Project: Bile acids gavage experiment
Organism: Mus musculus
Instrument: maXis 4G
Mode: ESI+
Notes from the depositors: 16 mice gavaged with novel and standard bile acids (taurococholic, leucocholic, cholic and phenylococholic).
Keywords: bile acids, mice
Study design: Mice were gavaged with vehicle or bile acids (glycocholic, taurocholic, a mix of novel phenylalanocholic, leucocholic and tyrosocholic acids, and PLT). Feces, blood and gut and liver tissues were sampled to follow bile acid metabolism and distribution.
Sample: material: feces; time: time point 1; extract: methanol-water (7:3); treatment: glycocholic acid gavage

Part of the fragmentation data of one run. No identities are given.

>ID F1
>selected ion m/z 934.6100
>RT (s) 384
104.112, 2296
184.077, 324
192.064, 219
483.240, 656
484.261, 427
488.307, 241
498.290, 221
520.344, 452
522.309, 231
528.300, 229
542.227, 565
542.319, 10000
543.325, 2411
544.323, 729
END

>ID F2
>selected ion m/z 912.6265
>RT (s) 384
104.111, 1115
184.078, 679
303.185, 324
419.183, 324
483.308, 293
502.328, 522
520.222, 237
520.336, 10000
521.342, 2803
522.263, 334
522.341, 356
523.360, 305
542.315, 2086
604.315, 247
END

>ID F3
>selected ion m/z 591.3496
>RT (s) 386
116.074, 741
120.086, 1624
180.105, 2947
181.083, 974
188.143, 5361
222.128, 9917
223.129, 816
250.131, 891
303.169, 1249
335.210, 10000
336.211, 2489
363.207, 4597
364.211, 1340
589.320, 949
END

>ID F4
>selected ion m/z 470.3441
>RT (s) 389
85.033, 10000
95.090, 2039
107.090, 2144
109.105, 1547
121.104, 4070
135.120, 3582
144.105, 2979
145.103, 1844
147.119, 1390
259.203, 1722
277.215, 6812
278.220, 2296
379.245, 1696
470.346, 4988
END

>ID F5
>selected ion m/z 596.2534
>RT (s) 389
126.026, 8369
155.010, 4724
180.105, 9771
192.066, 5244
213.166, 9380
225.163, 4136
227.141, 4365
303.173, 5181
319.237, 5015
320.241, 4561
337.245, 6904
462.265, 10000
463.271, 6875
464.272, 5439
END

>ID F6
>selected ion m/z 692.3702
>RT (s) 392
119.085, 542
239.094, 627
282.281, 1064
283.277, 562
337.249, 464
353.230, 594
365.238, 999
424.238, 483
479.288, 516
537.278, 634
553.202, 640
553.251, 594
578.366, 522
692.373, 10000
END

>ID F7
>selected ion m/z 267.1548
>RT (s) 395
86.103, 2412
104.110, 9395
112.994, 3550
125.002, 2052
131.003, 1987
136.931, 2134
149.014, 6509
154.946, 1782
184.075, 10000
190.964, 5371
198.972, 3083
216.978, 7710
228.976, 2976
234.984, 1693
END

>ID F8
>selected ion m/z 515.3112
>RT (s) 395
86.101, 222
104.111, 5894
105.115, 217
146.985, 649
184.072, 179
240.101, 134
313.270, 652
314.275, 189
459.247, 10000
460.252, 657
478.262, 164
478.331, 560
479.324, 187
513.329, 316
END

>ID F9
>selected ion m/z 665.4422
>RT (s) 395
104.110, 885
126.023, 446
133.095, 475
205.000, 440
277.177, 492
282.279, 510
337.122, 463
459.263, 703
478.329, 633
496.330, 1114
506.376, 451
542.264, 616
663.394, 516
665.439, 10000
END

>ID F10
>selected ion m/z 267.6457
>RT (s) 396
86.099, 1013
104.111, 2932
112.995, 1166
125.003, 1041
131.005, 2493
149.016, 2109
163.016, 1159
172.953, 1118
184.074, 10000
190.965, 3967
192.956, 1404
198.968, 1278
216.978, 3638
228.979, 1173
END

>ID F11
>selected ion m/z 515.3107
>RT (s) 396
86.104, 363
104.111, 5029
105.117, 333
146.983, 775
184.075, 352
313.273, 667
314.069, 177
449.193, 219
459.247, 10000
460.250, 659
467.245, 223
478.329, 251
513.305, 844
513.350, 493
END

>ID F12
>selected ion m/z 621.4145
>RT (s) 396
184.075, 611
351.956, 833
393.964, 707
415.973, 651
455.980, 615
475.996, 571
476.287, 382
477.982, 792
486.247, 450
503.258, 724
540.000, 1660
541.000, 539
558.007, 527
621.416, 10000
END

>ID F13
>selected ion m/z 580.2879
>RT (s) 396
104.113, 2222
123.118, 457
146.063, 1241
159.126, 576
171.117, 412
174.060, 949
198.968, 421
233.158, 501
286.043, 506
478.270, 439
577.390, 10000
578.292, 479
578.396, 5532
580.284, 608
END

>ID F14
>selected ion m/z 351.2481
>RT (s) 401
81.074, 728
91.059, 728
95.087, 881
98.981, 1370
149.010, 671
153.096, 680
158.107, 718
192.116, 671
209.118, 690
233.027, 728
307.195, 862
325.202, 1350
349.239, 1954
351.249, 10000
END

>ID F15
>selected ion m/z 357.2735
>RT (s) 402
107.087, 10000
121.104, 7021
131.088, 8536
133.100, 8098
135.118, 8729
147.121, 6533
149.135, 7803
159.119, 6242
161.135, 8291
175.149, 6533
177.129, 5948
201.167, 5413
203.180, 6242
211.145, 6877
END

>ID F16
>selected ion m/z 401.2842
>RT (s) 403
97.098, 693
119.093, 1299
123.086, 550
131.085, 693
133.097, 654
145.116, 598
158.070, 590
161.136, 1060
181.088, 550
255.220, 598
257.115, 613
260.140, 590
261.093, 590
401.285, 10000
END

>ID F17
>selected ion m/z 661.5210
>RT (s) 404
121.104, 756
123.121, 638
131.088, 616
137.136, 723
153.091, 534
161.135, 798
163.152, 433
165.132, 485
173.118, 505
243.210, 427
261.218, 2361
279.231, 10000
280.232, 1964
297.242, 1843
END

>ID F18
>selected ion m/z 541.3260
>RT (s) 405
86.100, 184
104.111, 6582
105.116, 167
146.983, 1042
161.133, 165
184.074, 300
339.288, 703
357.282, 174
475.205, 188
483.243, 170
485.262, 10000
486.267, 1097
504.336, 611
522.356, 247
END

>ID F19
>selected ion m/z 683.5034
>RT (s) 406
104.113, 205
263.178, 125
280.237, 179
293.206, 166
351.249, 501
353.256, 142
354.275, 134
425.217, 197
433.196, 132
522.359, 152
567.324, 171
681.399, 211
681.473, 212
683.505, 10000
END

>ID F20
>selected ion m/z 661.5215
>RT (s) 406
95.093, 551
135.119, 520
151.112, 474
151.154, 573
179.146, 463
195.142, 417
209.158, 671
243.201, 442
261.222, 2351
279.230, 10000
280.235, 1630
297.241, 1915
311.258, 643
659.443, 491
END

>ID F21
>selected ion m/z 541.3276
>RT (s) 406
86.099, 689
104.111, 4915
146.983, 853
176.990, 732
221.151, 412
421.082, 464
439.246, 407
483.239, 555
485.260, 10000
486.268, 875
489.277, 407
497.264, 624
497.343, 390
539.314, 2067
END

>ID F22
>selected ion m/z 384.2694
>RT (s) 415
85.035, 706
109.104, 698
121.104, 733
149.013, 1604
167.022, 1438
229.198, 719
255.130, 823
319.189, 706
322.212, 802
337.203, 7896
338.201, 2006
355.213, 10000
356.215, 2081
361.230, 712
END

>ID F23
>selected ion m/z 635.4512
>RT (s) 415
93.077, 657
145.103, 908
150.096, 649
151.075, 753
217.118, 620
337.204, 5776
338.208, 1868
355.216, 10000
356.216, 1328
357.221, 701
520.267, 753
520.309, 819
536.232, 849
633.387, 687
END

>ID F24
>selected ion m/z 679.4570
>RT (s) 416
89.061, 358
103.081, 388
131.088, 343
140.067, 368
141.104, 363
180.106, 422
197.111, 358
287.196, 348
349.222, 363
351.249, 3191
352.251, 735
353.214, 452
677.351, 358
679.458, 10000
END

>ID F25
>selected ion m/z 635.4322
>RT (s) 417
133.102, 316
222.146, 300
317.208, 1333
318.217, 378
344.267, 308
351.242, 440
355.211, 604
484.251, 471
502.263, 429
536.232, 436
537.235, 363
540.228, 320
578.276, 304
635.436, 10000
END

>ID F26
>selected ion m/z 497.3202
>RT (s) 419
131.093, 249
139.126, 256
151.072, 274
153.093, 309
184.050, 271
184.076, 2732
185.079, 315
185.135, 327
281.139, 1366
337.253, 424
349.164, 281
413.205, 318
495.302, 617
497.321, 10000
END

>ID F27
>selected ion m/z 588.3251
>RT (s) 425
85.096, 463
123.053, 532
147.049, 463
180.108, 657
197.080, 526
212.935, 595
214.047, 10000
215.050, 1935
299.137, 1541
301.152, 451
319.180, 482
375.320, 601
397.274, 607
588.323, 3137
END

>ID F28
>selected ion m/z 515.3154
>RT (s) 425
81.075, 263
95.091, 276
98.989, 314
109.104, 273
122.034, 289
129.035, 276
149.134, 388
151.075, 327
177.055, 289
184.072, 298
275.152, 308
340.290, 773
513.343, 411
515.315, 10000
END

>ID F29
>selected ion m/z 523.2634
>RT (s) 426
86.103, 907
90.979, 557
104.109, 869
137.105, 507
143.112, 488
149.137, 751
151.073, 644
184.075, 10000
287.225, 519
342.167, 457
456.284, 488
479.306, 1726
480.310, 588
523.263, 1144
END

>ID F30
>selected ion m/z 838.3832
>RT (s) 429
167.109, 542
197.146, 550
263.145, 575
280.146, 632
339.284, 649
371.292, 608
403.087, 591
419.284, 566
429.304, 2668
430.257, 558
431.305, 813
446.266, 558
626.391, 608
838.390, 10000
END

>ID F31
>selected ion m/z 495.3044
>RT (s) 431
97.106, 735
98.989, 6450
109.105, 961
121.103, 919
137.000, 735
155.011, 10000
173.028, 1219
184.075, 4978
185.077, 793
241.017, 861
247.245, 727
433.283, 977
451.257, 894
495.307, 710
END

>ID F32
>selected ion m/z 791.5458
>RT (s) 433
184.077, 633
191.175, 320
319.226, 305
359.288, 1387
360.295, 626
415.251, 1156
433.262, 3438
434.261, 936
451.272, 10000
452.276, 2695
453.260, 349
469.284, 459
755.525, 536
791.549, 3735
END

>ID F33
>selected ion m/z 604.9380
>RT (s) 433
149.137, 955
163.150, 930
177.166, 1384
195.139, 1346
219.173, 865
341.278, 1603
357.271, 1743
359.293, 10000
360.295, 2974
415.249, 3013
433.262, 2269
451.274, 974
603.318, 942
603.353, 923
END

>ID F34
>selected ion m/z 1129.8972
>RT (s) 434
95.092, 294
153.054, 302
209.151, 310
237.193, 387
291.226, 322
341.281, 1296
359.241, 491
359.293, 10000
360.293, 2405
361.300, 733
541.330, 290
735.602, 395
753.601, 624
899.247, 298
END

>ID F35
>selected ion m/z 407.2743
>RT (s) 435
95.091, 1022
109.105, 1115
123.048, 8286
137.062, 1059
149.063, 2559
150.140, 825
163.076, 3374
165.095, 3806
192.072, 731
203.183, 891
237.105, 891
267.189, 703
391.315, 1733
407.273, 10000
END

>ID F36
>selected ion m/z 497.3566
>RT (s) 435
95.090, 1786
98.988, 6860
104.111, 662
123.046, 762
123.120, 592
124.042, 5342
125.049, 547
133.103, 803
155.013, 10000
156.014, 637
184.072, 988
241.186, 597
495.304, 1309
497.360, 8721
END

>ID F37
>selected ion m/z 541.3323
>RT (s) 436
107.083, 638
155.012, 638
198.979, 2446
235.124, 794
241.044, 867
245.188, 917
287.135, 622
413.304, 622
447.229, 1562
496.200, 655
497.358, 6377
498.367, 2979
524.345, 655
541.334, 10000
END

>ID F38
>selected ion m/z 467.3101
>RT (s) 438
98.987, 737
110.076, 341
128.103, 252
149.096, 236
151.074, 416
152.084, 266
155.012, 1229
186.124, 236
194.131, 344
314.184, 292
317.244, 3279
318.246, 701
421.267, 341
467.310, 10000
END

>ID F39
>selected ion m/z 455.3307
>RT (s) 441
115.040, 3552
121.106, 320
131.089, 491
135.120, 301
151.077, 497
153.004, 310
167.028, 332
187.155, 415
190.958, 434
213.164, 345
233.142, 355
333.201, 336
363.280, 453
455.331, 10000
END

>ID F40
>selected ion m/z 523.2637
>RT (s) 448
147.048, 1379
153.129, 833
155.012, 833
160.117, 824
184.073, 2969
185.076, 1427
200.132, 690
238.124, 804
327.285, 728
455.322, 1063
456.346, 900
457.333, 776
521.347, 853
523.263, 10000
END

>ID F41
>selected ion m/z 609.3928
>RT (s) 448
101.066, 693
125.002, 738
137.136, 684
148.008, 990
177.094, 657
199.198, 684
237.110, 792
257.218, 720
313.136, 864
333.235, 666
349.237, 882
382.123, 783
607.383, 855
609.396, 10000
END

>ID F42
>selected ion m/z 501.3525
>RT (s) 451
161.134, 484
165.087, 960
177.055, 2147
209.109, 552
214.174, 688
239.122, 529
245.141, 643
289.876, 522
339.216, 605
415.237, 998
451.273, 960
499.327, 514
499.376, 900
501.354, 10000
END

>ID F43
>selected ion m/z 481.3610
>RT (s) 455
111.085, 673
121.102, 991
135.124, 615
149.138, 775
165.094, 1208
173.135, 659
201.168, 666
203.185, 673
215.178, 1332
227.175, 659
237.112, 753
443.346, 709
479.266, 775
481.365, 10000
END

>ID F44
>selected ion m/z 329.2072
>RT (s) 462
91.060, 10000
139.114, 442
143.079, 566
149.097, 473
165.044, 977
240.267, 6025
250.981, 527
264.920, 519
273.129, 504
END

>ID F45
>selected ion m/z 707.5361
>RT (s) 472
87.048, 725
89.064, 859
103.083, 745
133.089, 1329
209.122, 812
215.182, 1040
261.212, 1174
279.234, 10000
280.234, 1873
297.240, 4658
298.246, 1343
351.176, 1053
357.277, 4463
358.279, 2174
END

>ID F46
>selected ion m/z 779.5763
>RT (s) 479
89.062, 228
147.107, 711
177.112, 213
191.132, 233
331.222, 4875
332.227, 704
335.253, 297
463.284, 348
464.274, 228
469.359, 210
470.332, 538
471.340, 10000
472.345, 2651
473.354, 259
END

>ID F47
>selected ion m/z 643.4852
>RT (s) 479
146.978, 157
172.108, 196
196.137, 213
329.214, 174
331.222, 10000
332.185, 164
332.225, 2573
333.113, 157
333.234, 497
335.216, 290
335.253, 2313
336.248, 233
337.154, 276
543.253, 213
END

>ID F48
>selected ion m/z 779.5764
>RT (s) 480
133.088, 612
147.104, 517
184.073, 873
191.128, 299
323.142, 264
331.222, 5464
332.227, 757
335.248, 642
431.257, 299
463.278, 460
464.291, 468
470.341, 836
471.342, 10000
472.346, 2781
END

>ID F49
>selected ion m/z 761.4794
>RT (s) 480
131.113, 515
133.089, 1490
177.114, 733
178.126, 466
184.075, 10000
191.129, 491
238.165, 509
319.212, 454
331.223, 1362
335.251, 636
447.275, 436
451.303, 551
664.429, 993
761.481, 8643
END

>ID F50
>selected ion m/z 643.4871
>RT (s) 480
331.158, 172
331.223, 10000
332.226, 2405
333.231, 513
335.256, 1768
336.254, 179
542.256, 163
END

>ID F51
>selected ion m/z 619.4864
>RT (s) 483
121.103, 302
148.009, 308
185.133, 293
307.223, 10000
308.227, 1500
331.220, 564
332.217, 295
333.238, 286
335.255, 2172
336.259, 861
502.265, 260
504.267, 233
540.012, 630
558.009, 253
END

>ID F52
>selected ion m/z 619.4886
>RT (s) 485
151.080, 419
193.115, 393
307.152, 363
307.223, 10000
308.226, 1313
311.221, 973
312.217, 434
320.214, 370
330.885, 348
331.219, 1500
332.226, 1190
335.254, 1702
486.274, 363
540.002, 845
END

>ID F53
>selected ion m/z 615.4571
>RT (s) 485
126.029, 423
187.132, 397
302.915, 417
307.160, 486
307.223, 2642
331.224, 10000
332.225, 1649
335.269, 428
338.257, 464
462.262, 736
463.275, 548
483.237, 402
520.272, 428
539.257, 397
END

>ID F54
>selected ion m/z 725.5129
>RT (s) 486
89.065, 1226
133.088, 1559
147.104, 1693
164.081, 570
165.087, 562
175.097, 926
177.115, 997
205.150, 1092
228.130, 554
333.251, 617
591.734, 538
687.491, 562
723.422, 601
725.517, 10000
END

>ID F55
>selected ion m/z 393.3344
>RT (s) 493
95.052, 461
107.092, 376
123.048, 10000
124.051, 1219
137.061, 1028
155.087, 494
186.987, 409
207.138, 488
331.206, 428
391.363, 1015
END

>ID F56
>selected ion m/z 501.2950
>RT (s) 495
117.076, 399
149.010, 387
179.113, 614
184.081, 424
206.062, 405
221.150, 448
228.991, 393
245.154, 454
257.217, 424
352.117, 405
424.295, 399
499.302, 491
499.380, 792
501.294, 10000
END

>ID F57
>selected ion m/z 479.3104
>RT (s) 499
121.062, 430
137.099, 818
165.092, 10000
166.095, 610
174.142, 416
191.070, 666
205.085, 596
205.120, 458
209.088, 506
286.126, 479
313.183, 416
390.849, 479
479.310, 1671
END

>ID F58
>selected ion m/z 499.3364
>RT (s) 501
98.987, 359
109.112, 313
121.103, 268
135.116, 307
137.054, 216
141.070, 237
155.015, 368
177.093, 213
187.083, 210
337.218, 447
450.336, 256
481.336, 271
497.371, 222
499.338, 10000
END

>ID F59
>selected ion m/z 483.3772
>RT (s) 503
79.061, 136
163.077, 134
217.074, 147
283.261, 166
321.272, 298
355.209, 144
367.207, 142
399.320, 149
453.369, 1299
454.376, 347
480.323, 140
481.327, 494
481.367, 479
483.375, 10000
END

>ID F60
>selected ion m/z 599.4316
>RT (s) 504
133.098, 697
137.098, 651
206.067, 1068
251.199, 583
319.185, 1598
337.203, 10000
338.207, 2773
339.194, 637
355.214, 2257
464.281, 788
465.274, 697
492.285, 637
578.289, 598
596.398, 735
END

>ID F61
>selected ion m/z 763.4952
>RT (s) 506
89.065, 2450
117.096, 1799
133.087, 3494
147.101, 2871
177.112, 2354
184.075, 10000
185.081, 1273
191.126, 3135
205.143, 2115
213.110, 1589
249.168, 1370
325.211, 2186
451.318, 975
763.495, 2476
END

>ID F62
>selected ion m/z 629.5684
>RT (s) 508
95.094, 1323
139.114, 1131
149.135, 1122
177.161, 2551
181.091, 1107
209.194, 1251
247.240, 7466
248.246, 1348
265.251, 9946
266.254, 1276
297.276, 10000
298.278, 2664
325.203, 1066
337.206, 1066
END

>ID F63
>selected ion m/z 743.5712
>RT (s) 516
89.064, 1670
101.062, 1145
133.089, 3494
143.111, 858
147.104, 3142
177.117, 2009
184.074, 10000
191.130, 2700
213.113, 1165
335.257, 1779
337.264, 1465
338.270, 902
549.323, 915
605.558, 870
END

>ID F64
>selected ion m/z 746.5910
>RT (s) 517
133.088, 1335
147.100, 884
159.137, 604
177.112, 961
184.074, 10000
185.078, 995
191.129, 1140
199.096, 744
205.145, 854
213.117, 651
249.170, 676
253.160, 544
270.970, 574
605.543, 659
END

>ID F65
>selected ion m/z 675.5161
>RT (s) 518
101.065, 158
103.080, 137
133.086, 336
135.005, 234
191.128, 205
226.952, 166
333.239, 254
335.183, 154
335.253, 10000
336.255, 2098
337.268, 358
363.247, 4912
364.251, 1113
365.253, 158
END

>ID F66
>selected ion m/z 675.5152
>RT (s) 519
115.120, 543
133.085, 1747
147.105, 1663
177.122, 595
200.093, 608
333.226, 543
335.146, 776
335.255, 10000
336.260, 1766
337.163, 809
337.271, 919
363.249, 9341
364.252, 1953
441.915, 543
END

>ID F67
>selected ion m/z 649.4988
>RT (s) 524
133.084, 662
221.112, 662
227.129, 1104
333.248, 724
335.262, 1562
336.260, 1077
337.231, 3857
351.247, 1183
409.297, 697
455.072, 662
481.368, 724
506.312, 662
647.484, 10000
649.495, 5747
END

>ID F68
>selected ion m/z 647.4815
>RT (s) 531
89.065, 901
102.071, 541
165.101, 605
181.087, 692
333.240, 1407
334.240, 1309
337.234, 10000
338.242, 2296
339.238, 861
367.244, 1669
368.239, 570
644.447, 779
645.467, 2041
647.481, 2942
END

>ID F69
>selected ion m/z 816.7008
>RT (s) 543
89.065, 781
133.089, 931
145.124, 484
147.104, 601
161.120, 701
172.110, 479
177.114, 923
179.117, 512
184.074, 10000
185.078, 1466
191.127, 1180
205.145, 923
213.111, 686
385.224, 740
END

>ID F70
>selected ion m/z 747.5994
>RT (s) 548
89.063, 1027
103.079, 1071
117.096, 1016
133.089, 2302
147.103, 2568
177.114, 4109
180.109, 1479
184.074, 10000
191.129, 3677
193.133, 1265
213.108, 1066
227.122, 1396
605.555, 2915
606.550, 2015
END

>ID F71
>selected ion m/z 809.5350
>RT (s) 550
89.065, 815
103.079, 1227
129.091, 614
133.088, 2279
145.130, 629
147.101, 1342
158.093, 674
159.138, 629
173.097, 621
177.117, 2725
184.075, 10000
191.127, 2286
205.144, 1733
235.155, 1201
END

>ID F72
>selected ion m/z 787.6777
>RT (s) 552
133.088, 3184
147.106, 2290
161.120, 1031
177.110, 1920
184.074, 10000
189.152, 894
191.128, 2747
203.167, 926
205.143, 1985
213.107, 1537
231.139, 867
235.153, 935
249.171, 839
605.545, 844
END

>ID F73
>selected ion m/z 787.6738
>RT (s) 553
103.081, 1604
131.110, 831
133.090, 2136
147.105, 947
161.119, 793
177.113, 1722
184.074, 10000
191.129, 2004
193.132, 759
203.169, 734
205.143, 1309
213.108, 1553
605.550, 1138
723.450, 759
END

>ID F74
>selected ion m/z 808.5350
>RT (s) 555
129.095, 1309
133.087, 4099
145.123, 1544
147.102, 2913
159.136, 1772
177.111, 2305
184.076, 10000
191.129, 4531
205.147, 2206
213.110, 2251
219.162, 1566
235.156, 1483
249.168, 1985
271.152, 1354
END

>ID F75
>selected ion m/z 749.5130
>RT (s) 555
103.079, 1443
133.088, 2612
147.104, 1567
161.122, 854
177.113, 1415
180.108, 814
184.074, 10000
185.076, 992
199.092, 1879
213.107, 1697
351.244, 1580
421.249, 1677
605.539, 1072
749.509, 2676
END

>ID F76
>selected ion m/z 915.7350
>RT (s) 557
117.093, 1212
133.086, 925
177.111, 1998
186.125, 925
189.146, 786
191.126, 1393
233.178, 1007
237.154, 770
277.205, 844
444.816, 884
447.285, 737
468.353, 10000
469.361, 7305
470.371, 852
END

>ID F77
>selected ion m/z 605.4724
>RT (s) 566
133.089, 151
135.001, 208
147.120, 262
163.035, 175
177.113, 230
211.147, 155
307.223, 3784
308.229, 646
309.120, 183
321.237, 2046
322.241, 399
449.309, 149
603.464, 191
605.474, 10000
END

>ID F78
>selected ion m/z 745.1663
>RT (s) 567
117.094, 1931
133.091, 4373
147.104, 3208
159.139, 2434
177.113, 4319
184.075, 10000
186.130, 1924
191.127, 3140
199.089, 2119
205.144, 2427
373.216, 1938
417.239, 2472
605.544, 3125
606.555, 2405
END

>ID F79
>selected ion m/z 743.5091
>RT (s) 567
103.078, 2065
133.089, 4258
143.110, 1670
145.123, 1787
147.101, 4839
159.137, 2024
177.113, 5542
184.074, 10000
191.127, 3938
193.139, 1610
199.093, 2615
203.167, 1577
205.144, 1813
605.548, 4175
END

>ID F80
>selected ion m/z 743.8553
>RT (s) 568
103.080, 1851
117.095, 1918
133.089, 3818
157.123, 1488
175.135, 2043
177.113, 2952
184.076, 10000
191.129, 3994
209.128, 1447
213.106, 1799
221.142, 1464
233.171, 1522
271.145, 1464
605.466, 2203
END

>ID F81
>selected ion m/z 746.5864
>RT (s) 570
89.064, 1570
133.089, 3098
147.103, 2776
165.100, 1735
177.113, 3894
184.073, 10000
186.128, 1609
191.128, 5073
199.095, 1562
205.142, 1907
208.140, 1827
221.138, 1603
605.547, 2510
746.586, 1663
END

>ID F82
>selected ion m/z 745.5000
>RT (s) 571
89.065, 2527
133.089, 4966
147.105, 3342
159.137, 1895
177.116, 5508
184.074, 10000
187.115, 1991
191.126, 4175
195.114, 1982
202.120, 2035
205.143, 4255
249.168, 2167
605.546, 3623
606.547, 2683
END

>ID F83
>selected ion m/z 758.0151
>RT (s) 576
133.087, 5229
147.104, 2800
177.114, 5332
184.075, 10000
186.123, 1868
191.128, 4106
194.120, 1383
205.142, 2102
213.107, 2189
215.129, 1796
244.158, 1519
266.180, 1660
373.217, 1447
758.021, 2053
END

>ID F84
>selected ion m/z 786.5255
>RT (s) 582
129.093, 2128
133.088, 4502
145.123, 2294
147.103, 5142
159.138, 2294
177.113, 5938
184.076, 10000
191.128, 4939
203.161, 2356
205.146, 4475
213.108, 2050
235.156, 2084
360.322, 2136
784.569, 2040
END

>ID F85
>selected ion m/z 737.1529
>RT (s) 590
117.095, 1393
129.095, 1853
133.088, 1473
159.137, 1385
177.113, 2325
191.130, 3003
205.143, 2732
233.176, 1683
249.172, 1366
554.515, 4976
555.518, 2954
572.520, 10000
573.529, 5479
574.543, 1406
END

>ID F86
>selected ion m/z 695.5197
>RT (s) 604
117.093, 1072
133.090, 1689
135.009, 1501
147.101, 1010
169.086, 911
181.084, 1412
191.130, 1547
216.926, 1019
219.163, 947
226.951, 974
227.119, 1251
291.215, 903
313.193, 1028
695.526, 10000
END

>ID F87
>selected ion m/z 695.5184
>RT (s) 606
159.139, 699
177.114, 842
199.095, 909
213.112, 1582
222.131, 800
226.953, 1322
237.109, 741
263.184, 715
271.152, 783
295.152, 766
331.178, 842
335.150, 875
353.222, 749
695.518, 10000
END

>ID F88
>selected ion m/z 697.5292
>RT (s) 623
117.094, 5888
133.091, 6311
135.003, 9150
179.132, 5959
198.124, 5959
226.949, 10000
255.154, 6097
289.006, 5888
321.242, 6239
323.109, 6026
325.212, 5817
329.197, 8224
345.219, 6880
389.244, 6097
END

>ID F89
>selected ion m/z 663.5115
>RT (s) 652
103.080, 999
135.005, 970
147.117, 692
232.908, 864
251.118, 653
296.160, 720
311.294, 1057
313.195, 711
316.961, 653
367.174, 788
390.830, 768
495.282, 951
550.957, 643
663.512, 10000
END

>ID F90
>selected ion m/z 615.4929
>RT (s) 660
137.060, 447
152.106, 551
175.036, 720
175.100, 505
176.067, 577
205.050, 531
216.924, 1050
222.951, 480
273.754, 441
295.162, 616
367.034, 441
391.331, 434
613.477, 2495
615.492, 10000
END

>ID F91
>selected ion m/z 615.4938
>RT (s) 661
123.043, 485
135.005, 1760
158.968, 731
179.062, 522
237.112, 634
244.997, 507
252.094, 515
278.101, 500
315.195, 552
343.029, 574
343.222, 567
613.473, 1566
613.520, 612
615.488, 10000
END
